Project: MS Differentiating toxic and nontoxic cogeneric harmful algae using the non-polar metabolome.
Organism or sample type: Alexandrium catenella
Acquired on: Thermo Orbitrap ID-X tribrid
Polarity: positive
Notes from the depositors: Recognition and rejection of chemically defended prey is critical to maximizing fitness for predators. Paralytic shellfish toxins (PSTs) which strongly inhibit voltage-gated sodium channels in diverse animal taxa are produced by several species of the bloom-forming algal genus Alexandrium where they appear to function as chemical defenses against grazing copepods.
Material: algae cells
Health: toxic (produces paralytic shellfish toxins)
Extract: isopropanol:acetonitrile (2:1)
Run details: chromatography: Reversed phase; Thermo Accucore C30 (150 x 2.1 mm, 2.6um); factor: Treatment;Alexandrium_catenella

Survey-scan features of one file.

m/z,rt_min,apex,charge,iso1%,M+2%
905.640,6.41,4.8e5,1,41,-
1070.823,6.42,1.5e6,1,86,31
970.580,6.42,1.1e6,1,33,9
1092.738,6.42,5.1e5,1,95,-
907.522,6.42,4.7e5,1,70,-
892.745,6.42,4.4e5,1,62,20
880.723,6.43,4.7e5,1,44,-
868.703,6.43,4.1e5,1,55,-
852.693,6.44,5.0e5,1,66,-
854.630,6.44,4.6e5,1,65,21
436.342,6.45,1.5e6,-,-,-
832.241,6.45,1.5e6,1,66,40
883.664,6.45,8.9e5,1,51,14
878.708,6.45,8.7e5,1,55,-
906.739,6.45,7.2e5,1,54,-
904.702,6.45,5.5e5,-,-,-
857.648,6.45,4.6e5,1,47,-
1160.003,6.46,1.0e6,1,77,32
859.252,6.46,4.0e5,1,64,-
591.496,6.47,2.0e6,1,41,8
1186.018,6.48,3.1e6,1,83,32
586.541,6.48,1.2e6,1,36,-
890.708,6.48,1.1e6,1,49,-
920.698,6.48,9.2e5,-,-,-
1066.755,6.48,8.0e5,1,82,38
960.786,6.48,6.7e5,1,61,-
951.668,6.48,5.7e5,1,56,-
972.765,6.48,5.7e5,1,51,-
1094.753,6.48,5.0e5,1,54,-
722.593,6.48,4.7e5,1,44,-
551.503,6.48,4.1e5,1,40,-
974.802,6.48,4.0e5,1,74,-
1194.912,6.48,3.8e5,1,60,-
1028.734,6.48,3.6e5,1,85,-
685.499,6.48,7.8e5,1,44,-
888.671,6.48,6.5e5,1,52,-
313.274,6.48,6.4e5,1,20,-
640.588,6.48,5.8e5,1,45,-
1181.063,6.48,5.7e5,1,69,-
899.818,6.48,4.2e5,1,64,-
633.486,6.48,3.7e5,1,31,-
610.661,6.49,2.8e6,1,45,10
577.519,6.49,2.4e6,1,31,-
940.723,6.49,1.4e6,1,66,20
902.687,6.49,1.3e6,1,78,-
922.713,6.49,1.3e6,1,60,-
1207.079,6.49,1.3e6,1,87,37
748.609,6.49,1.1e6,1,52,11
974.744,6.49,5.7e5,-,-,-
1104.063,6.49,5.1e5,1,70,-
554.598,6.49,4.9e5,1,33,-
968.754,6.49,4.6e5,1,64,-
872.698,6.49,4.2e5,1,54,-
743.559,6.50,9.0e5,1,47,-
1010.802,6.50,8.0e5,1,80,-
339.289,6.50,5.5e5,1,26,-
1024.817,6.50,4.7e5,1,75,32
876.671,6.51,7.5e5,1,73,-
907.643,6.51,4.3e5,-,-,-
816.614,6.51,3.7e5,-,-,-
643.527,6.52,2.5e6,1,43,8
1238.049,6.52,2.4e6,1,77,41
535.556,6.52,7.6e5,1,47,-
903.563,6.52,6.8e5,1,77,-
693.564,6.52,3.9e5,1,38,-
864.692,6.53,2.2e6,1,59,12
603.535,6.53,9.5e5,1,40,-
838.677,6.53,6.7e5,1,68,-
1264.065,6.53,6.7e5,1,104,30
908.755,6.53,5.7e5,1,56,-
622.661,6.53,5.5e5,1,48,-
927.669,6.53,4.9e5,-,-,-
806.687,6.53,4.9e5,1,49,-
1773.402,6.53,4.5e5,1,108,-
922.771,6.53,4.1e5,-,-,-
636.677,6.53,3.8e5,1,44,-
945.679,6.53,3.6e5,-,-,-
895.621,6.54,2.2e6,1,74,26
934.770,6.54,2.1e6,1,68,23
918.698,6.54,1.8e6,1,60,-
948.786,6.54,1.6e6,1,76,22
1304.882,6.54,8.6e5,1,64,33
892.724,6.54,7.9e5,1,60,-
736.609,6.54,7.7e5,1,48,-
769.574,6.54,7.4e5,1,44,-
791.790,6.54,6.6e5,1,60,-
950.744,6.54,5.7e5,1,44,-
848.719,6.54,4.7e5,-,-,-
1118.753,6.54,4.3e5,1,69,-
792.650,6.54,4.0e5,-,-,-
975.748,6.54,3.9e5,-,-,-
869.648,6.54,3.8e5,1,67,-
936.728,6.55,5.3e5,1,67,31
1006.807,6.55,4.4e5,1,73,-
994.770,6.55,4.0e5,-,-,-
1032.823,6.56,4.7e5,1,75,38
962.744,6.56,4.4e5,1,80,-
762.625,6.57,2.1e6,1,56,-
964.739,6.57,1.1e6,1,59,-
742.656,6.57,6.0e5,1,53,-
790.656,6.57,5.9e5,1,57,-
774.625,6.57,5.3e5,1,61,-
879.600,6.57,5.1e5,-,-,-
840.671,6.57,4.5e5,1,76,-
844.703,6.57,4.0e5,-,-,-
908.677,6.58,3.2e6,1,78,-
885.601,6.58,2.4e6,1,53,21
950.723,6.58,1.7e6,1,72,22
800.640,6.58,7.5e5,-,-,-
768.672,6.58,6.9e5,1,57,-
1121.726,6.58,5.0e5,1,91,33
826.713,6.58,4.5e5,1,66,-
1112.870,6.58,4.1e5,1,71,-
846.718,6.58,3.8e5,-,-,-
932.695,6.59,2.9e6,1,64,17
892.645,6.59,8.5e5,1,72,24
832.703,6.59,8.3e5,1,54,-
1096.838,6.59,8.1e5,1,60,-
767.580,6.59,5.8e5,1,47,-
907.657,6.59,5.5e5,1,39,-
1332.913,6.59,3.6e5,-,-,-
847.722,6.59,3.5e5,-,-,-
906.719,6.60,8.0e5,-,-,-
874.692,6.60,5.3e5,1,73,-
866.687,6.60,4.7e5,-,-,-
1016.740,6.60,4.7e5,1,58,-
858.719,6.60,3.6e5,1,65,-
805.596,6.60,3.5e5,-,-,-
916.724,6.60,1.6e6,1,65,-
832.645,6.60,1.2e6,1,56,-
809.569,6.60,9.9e5,1,57,19
977.684,6.60,9.2e5,1,63,31
1000.817,6.60,9.0e5,1,72,27
788.640,6.60,6.9e5,1,58,-
1090.755,6.60,6.2e5,1,82,-
1142.787,6.60,5.7e5,1,70,27
1000.682,6.60,5.7e5,1,59,-
921.679,6.60,4.7e5,1,59,-
800.604,6.60,4.6e5,1,69,-
888.708,6.60,4.1e5,1,53,-
944.755,6.60,4.1e5,1,71,-
801.644,6.60,3.6e5,-,-,-
986.802,6.61,1.3e6,1,61,22
748.567,6.61,8.1e5,1,57,19
764.574,6.61,7.5e5,-,-,-
1012.818,6.61,4.3e5,1,73,-
819.611,6.61,3.9e5,1,54,-
751.562,6.61,3.7e5,-,-,-
990.739,6.61,3.5e5,-,-,-
810.682,6.62,4.3e5,1,50,-
884.734,6.62,4.1e5,1,74,-
1118.802,6.62,3.9e5,1,60,35
1194.785,6.63,3.8e6,1,74,32
886.713,6.63,1.5e6,1,54,15
807.593,6.63,1.4e6,2,106,-
928.760,6.63,1.2e6,1,72,-
814.656,6.63,7.3e5,-,-,-
1204.932,6.63,4.9e5,1,67,38
971.695,6.64,2.8e6,1,62,21
994.771,6.64,2.6e6,1,79,27
1023.805,6.64,4.5e5,-,-,-
458.420,6.64,4.1e5,1,34,-
997.710,6.65,1.9e6,1,63,30
1019.766,6.65,7.7e5,1,63,26
1242.860,6.65,4.2e5,1,78,-
1020.786,6.66,3.0e6,1,68,23
1369.821,6.66,8.2e5,1,73,37
1386.848,6.66,7.5e5,1,75,37
862.656,6.66,4.7e5,1,56,-
822.682,6.66,4.1e5,1,64,-
798.640,6.67,2.5e6,1,49,12
946.713,6.67,2.2e6,1,63,-
930.718,6.67,1.4e6,-,-,-
1148.870,6.67,1.0e6,1,76,30
920.698,6.67,1.0e6,1,58,-
914.687,6.67,9.8e5,1,53,19
1188.850,6.67,8.5e5,1,66,-
862.713,6.67,8.1e5,1,50,22
970.771,6.67,6.9e5,-,-,-
984.765,6.67,6.8e5,1,67,-
1582.138,6.67,6.7e5,1,143,53
1048.818,6.67,6.7e5,1,57,-
933.738,6.67,5.7e5,-,-,-
940.702,6.67,4.7e5,1,76,24
1092.771,6.67,4.2e5,1,63,-
967.615,6.67,4.1e5,1,56,-
998.745,6.67,4.0e5,-,-,-
688.609,6.67,3.9e5,1,55,-
952.760,6.67,3.6e5,1,63,-
858.661,6.68,1.8e6,1,62,15
904.703,6.68,1.8e6,1,53,-
1099.709,6.68,1.5e6,1,75,28
1000.760,6.68,1.2e6,-,-,-
835.585,6.68,9.0e5,1,59,-
907.722,6.68,5.2e5,-,-,-
1144.803,6.68,5.1e5,-,-,-
1121.691,6.68,4.8e5,1,72,-
932.792,6.68,4.7e5,1,69,-
1356.434,6.68,4.0e5,-,-,-
956.734,6.69,2.6e6,1,77,16
1120.769,6.69,1.3e6,1,71,17
914.723,6.69,7.6e5,-,-,-
974.781,6.69,5.3e5,1,61,-
904.761,6.69,3.7e5,1,74,-
911.616,6.70,3.9e6,1,72,20
906.260,6.70,3.6e6,1,72,48
990.755,6.70,3.3e6,1,72,-
928.703,6.70,1.6e6,1,63,-
872.698,6.70,1.6e6,1,66,-
900.708,6.70,1.5e6,1,64,22
933.672,6.70,1.3e6,-,-,-
766.656,6.70,1.1e6,1,40,-
842.630,6.70,1.0e6,1,58,-
931.722,6.70,9.3e5,1,64,-
740.640,6.70,7.8e5,1,65,-
894.661,6.70,7.4e5,1,62,-
998.781,6.70,6.7e5,1,57,-
1122.938,6.70,4.5e5,-,-,-
890.709,6.70,4.5e5,-,-,-
804.671,6.70,4.2e5,-,-,-
918.660,6.70,4.0e5,1,81,-
1068.771,6.70,3.8e5,-,-,-
954.718,6.71,2.3e6,1,70,-
1024.797,6.71,7.3e5,1,79,-
806.630,6.71,1.9e6,1,49,21
788.640,6.71,8.1e5,1,65,-
903.691,6.71,8.0e5,-,-,-
887.569,6.72,3.2e6,1,62,23
1138.834,6.72,3.0e6,1,44,29
1190.917,6.72,1.6e6,1,64,27
1026.776,6.72,1.4e6,1,58,-
782.645,6.72,1.3e6,1,67,18
1801.356,6.72,7.4e5,1,129,-
1155.860,6.72,4.4e5,1,92,-
694.719,6.73,1.7e6,1,51,15
1289.864,6.73,1.3e6,1,80,41
1825.453,6.73,7.3e5,1,69,-
1272.838,6.73,6.7e5,1,91,-
1098.854,6.73,5.6e5,1,77,-
776.640,6.73,5.2e5,-,-,-
1002.698,6.73,5.1e5,1,83,-
904.939,6.73,3.9e5,-,-,-
920.620,6.73,3.8e5,-,-,-
1787.418,6.74,3.0e6,1,104,65
593.598,6.74,2.7e6,1,43,10
680.703,6.74,1.9e6,1,52,-
1761.403,6.74,1.6e6,1,149,87
856.645,6.74,1.6e6,1,70,23
1238.866,6.74,1.3e6,1,91,45
1407.005,6.74,9.2e5,1,120,54
1255.892,6.74,8.6e5,1,63,-
815.659,6.74,4.6e5,-,-,-
920.755,6.75,2.3e6,1,57,15
897.680,6.75,2.2e6,1,68,18
1118.787,6.75,1.5e6,1,91,-
871.664,6.75,1.4e6,1,58,-
812.698,6.75,1.2e6,1,68,-
930.661,6.75,1.0e6,1,42,-
876.672,6.75,8.3e5,1,78,-
1023.757,6.75,4.1e5,-,-,-
877.654,6.75,3.6e5,1,65,-
887.616,6.76,3.5e6,1,60,-
840.671,6.76,1.3e6,-,-,-
856.701,6.76,1.1e6,-,-,-
919.735,6.76,8.0e5,-,-,-
948.786,6.76,6.7e5,1,53,-
818.630,6.76,6.5e5,1,37,-
895.733,6.76,6.0e5,-,-,-
900.672,6.76,5.5e5,1,81,-
654.567,6.76,4.9e5,-,-,-
886.749,6.76,4.4e5,-,-,-
906.718,6.76,4.4e5,-,-,-
903.564,6.77,3.3e6,1,65,24
910.693,6.77,2.9e6,-,-,-
911.696,6.77,2.7e6,-,-,-
802.656,6.77,2.3e6,1,51,-
874.656,6.77,5.7e5,1,70,-
1004.792,6.77,5.5e5,1,73,-
938.723,6.77,5.1e5,-,-,-
1405.074,6.77,4.0e5,1,114,-
906.740,6.78,2.0e6,1,62,49
1797.303,6.78,1.4e6,1,153,81
714.604,6.78,9.8e5,1,48,-
1828.376,6.78,8.7e5,-,-,-
925.770,6.78,8.0e5,-,-,-
872.734,6.78,8.0e5,-,-,-
961.733,6.78,5.3e5,-,-,-
778.656,6.78,5.3e5,-,-,-
372.319,6.78,5.0e5,-,-,-
942.739,6.79,9.6e5,1,79,-
880.703,6.79,7.8e5,-,-,-
880.724,6.79,7.3e5,-,-,-
841.675,6.79,4.9e5,-,-,-
940.828,6.79,4.3e5,-,-,-
680.480,6.79,4.3e5,-,-,-
974.744,6.80,3.2e6,1,60,17
854.687,6.80,2.8e6,1,75,-
920.677,6.80,2.6e6,1,72,-
978.754,6.80,2.5e6,1,55,21
974.723,6.80,1.7e6,1,65,-
915.749,6.80,1.6e6,1,19,-
1332.913,6.80,1.2e6,1,110,48
953.605,6.80,1.2e6,1,82,-
898.714,6.80,1.0e6,-,-,-
834.652,6.80,1.0e6,-,-,-
1824.323,6.80,9.2e5,1,64,-
992.770,6.80,8.4e5,1,97,-
874.713,6.80,8.3e5,-,-,-
973.704,6.80,7.4e5,1,79,-
1044.823,6.80,7.3e5,-,-,-
844.645,6.80,7.0e5,1,83,-
1851.143,6.80,6.4e5,-,-,-
949.711,6.80,6.1e5,-,-,-
986.707,6.80,6.1e5,-,-,-
740.640,6.80,5.6e5,-,-,-
741.643,6.80,5.5e5,-,-,-
885.737,6.80,5.4e5,-,-,-
924.631,6.80,5.2e5,-,-,-
1014.834,6.80,4.7e5,-,-,-
1216.932,6.80,4.6e5,-,-,-
980.704,6.80,3.9e5,-,-,-
808.702,6.80,3.9e5,-,-,-
595.650,6.81,1.9e6,-,-,-
944.754,6.81,1.6e6,1,50,27
919.744,6.81,1.6e6,-,-,-
1852.274,6.81,1.5e6,1,153,90
173.448,6.81,1.5e6,-,-,-
930.719,6.81,1.5e6,-,-,-
876.729,6.81,1.4e6,-,-,-
766.656,6.81,1.2e6,1,66,-
924.766,6.81,1.1e6,-,-,-
609.666,6.81,1.1e6,-,-,-
904.703,6.81,1.0e6,-,-,-
958.692,6.81,7.4e5,-,-,-
830.688,6.81,5.9e5,1,63,-
836.734,6.81,5.3e5,-,-,-
939.783,6.81,4.0e5,-,-,-
1026.812,6.81,3.9e5,-,-,-
1232.964,6.82,2.2e6,1,94,35
371.316,6.82,1.5e6,-,-,-
988.818,6.82,1.5e6,1,53,-
924.730,6.82,1.5e6,1,89,-
906.719,6.82,1.2e6,-,-,-
854.745,6.82,1.2e6,-,-,-
954.776,6.82,9.7e5,-,-,-
860.633,6.82,7.7e5,1,61,-
647.459,6.82,7.3e5,-,-,-
987.769,6.82,6.3e5,-,-,-
1015.837,6.82,5.5e5,-,-,-
361.222,6.82,4.5e5,-,-,-
1000.796,6.82,4.4e5,-,-,-
881.707,6.82,3.9e5,-,-,-
887.568,6.82,3.4e6,1,55,12
847.647,6.82,1.1e6,1,38,-
875.717,6.82,5.1e5,-,-,-
899.717,6.82,4.7e5,-,-,-
1010.838,6.82,4.4e5,-,-,-
991.721,6.82,4.4e5,-,-,-
1285.016,6.82,3.5e5,-,-,-
995.774,6.83,2.5e6,-,-,-
1064.849,6.83,2.2e6,-,-,-
976.760,6.83,1.9e6,1,78,28
492.405,6.83,1.8e6,-,-,-
1021.790,6.83,1.3e6,-,-,-
1149.758,6.83,1.0e6,1,103,-
1008.765,6.83,9.2e5,1,87,-
1536.180,6.83,7.6e5,-,-,-
964.760,6.83,4.8e5,-,-,-
917.579,6.83,4.8e5,-,-,-
1020.823,6.83,4.4e5,-,-,-
765.578,6.83,4.0e5,-,-,-
1388.088,6.83,3.9e5,-,-,-
862.137,6.83,3.7e5,-,-,-
848.697,6.83,3.6e5,-,-,-
955.700,6.83,3.6e5,-,-,-
1044.771,6.84,4.0e6,1,75,24
950.744,6.84,3.3e6,1,58,20
619.527,6.84,1.9e6,1,45,-
1216.065,6.84,1.8e6,1,76,-
958.749,6.84,1.8e6,1,78,20
1090.865,6.84,1.4e6,1,70,-
1078.865,6.84,1.4e6,1,70,-
638.692,6.84,1.3e6,-,-,-
579.535,6.84,1.2e6,-,-,-
750.559,6.84,9.9e5,-,-,-
764.640,6.84,8.6e5,1,70,-
907.722,6.84,6.6e5,-,-,-
794.666,6.84,4.2e5,-,-,-
864.728,6.84,4.0e5,-,-,-
1219.367,6.84,4.0e5,-,-,-
1029.793,6.84,3.9e5,-,-,-
792.671,6.84,3.8e5,-,-,-
1202.917,6.84,3.8e5,-,-,-
537.572,6.85,2.3e6,1,39,-
624.677,6.85,2.0e6,1,31,-
1005.716,6.85,1.8e6,1,63,28
1007.289,6.85,1.5e6,1,88,63
968.770,6.85,1.4e6,1,78,-
640.588,6.85,9.2e5,1,50,-
1070.838,6.85,8.7e5,1,73,-
